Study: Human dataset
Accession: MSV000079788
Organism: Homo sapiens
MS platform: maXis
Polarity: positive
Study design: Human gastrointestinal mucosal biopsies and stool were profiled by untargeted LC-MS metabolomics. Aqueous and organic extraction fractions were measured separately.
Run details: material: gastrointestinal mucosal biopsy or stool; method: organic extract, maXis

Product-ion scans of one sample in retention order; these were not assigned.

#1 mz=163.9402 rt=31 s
> 70.9351 / 5
> 93.0768 / 11
> 97.9710 / 9
> 100.9331 / 6
> 103.0536 / 86
> 120.0816 / 100
> 127.9702 / 5
> 128.9412 / 5
> 144.9642 / 7
> 149.0637 / 9

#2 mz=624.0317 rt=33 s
> 477.9881 / 5
> 540.0045 / 11
> 558.0155 / 4
> 622.0284 / 100

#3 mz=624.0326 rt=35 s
> 477.9870 / 4
> 540.0044 / 11
> 558.0145 / 4
> 622.0286 / 100

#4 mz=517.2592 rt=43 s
> 121.0309 / 11
> 135.0265 / 15
> 136.0625 / 17
> 147.1115 / 15
> 152.0562 / 100
> 171.1071 / 11
> 221.0596 / 23
> 223.0549 / 14
> 235.9524 / 11
> 395.0131 / 11

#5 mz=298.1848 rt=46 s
> 107.0626 / 8
> 108.0693 / 27
> 110.0693 / 19
> 130.0653 / 7
> 159.0814 / 11
> 185.0814 / 55
> 186.0899 / 100
> 204.0322 / 15
> 219.0428 / 26
> 221.0591 / 81

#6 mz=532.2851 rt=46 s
> 130.0688 / 18
> 135.0287 / 12
> 152.0568 / 15
> 159.0904 / 100
> 177.1053 / 12
> 199.0823 / 12
> 204.1337 / 32
> 205.1335 / 13
> 390.2104 / 21
> 532.2855 / 22

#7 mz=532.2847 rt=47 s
> 152.0566 / 42
> 159.0918 / 100
> 185.0896 / 29
> 204.1330 / 68
> 216.1334 / 21
> 327.1738 / 21
> 390.2101 / 55
> 438.1040 / 18
> 461.2561 / 20
> 532.2806 / 51

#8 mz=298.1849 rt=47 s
> 107.0597 / 36
> 108.0676 / 32
> 110.0709 / 45
> 129.1027 / 21
> 136.0630 / 23
> 175.1205 / 17
> 185.0817 / 65
> 186.0902 / 100
> 204.0308 / 51
> 221.0577 / 75

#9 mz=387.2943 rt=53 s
> 110.0727 / 24
> 129.1041 / 22
> 129.1371 / 22
> 183.1473 / 50
> 201.1236 / 26
> 228.2065 / 52
> 256.1973 / 23
> 274.2085 / 42
> 348.1712 / 31
> 387.2922 / 100

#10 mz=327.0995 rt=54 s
> 170.0257 / 100
> 186.0205 / 28
> 188.0359 / 50
> 204.0329 / 12
> 214.0154 / 31
> 232.0264 / 26
> 281.0924 / 36
> 282.0941 / 10
> 299.1045 / 85
> 300.1042 / 19

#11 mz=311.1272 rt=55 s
> 114.0909 / 46
> 150.0576 / 29
> 152.0380 / 39
> 159.0608 / 64
> 170.0481 / 49
> 198.0431 / 72
> 198.0938 / 56
> 216.0524 / 100
> 299.1036 / 65
> 300.1069 / 27

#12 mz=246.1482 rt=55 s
> 114.0914 / 17
> 133.0655 / 15
> 136.0730 / 54
> 142.0699 / 30
> 151.0748 / 100
> 152.0382 / 44
> 160.0809 / 31
> 170.0477 / 64
> 188.0592 / 39
> 206.0694 / 16
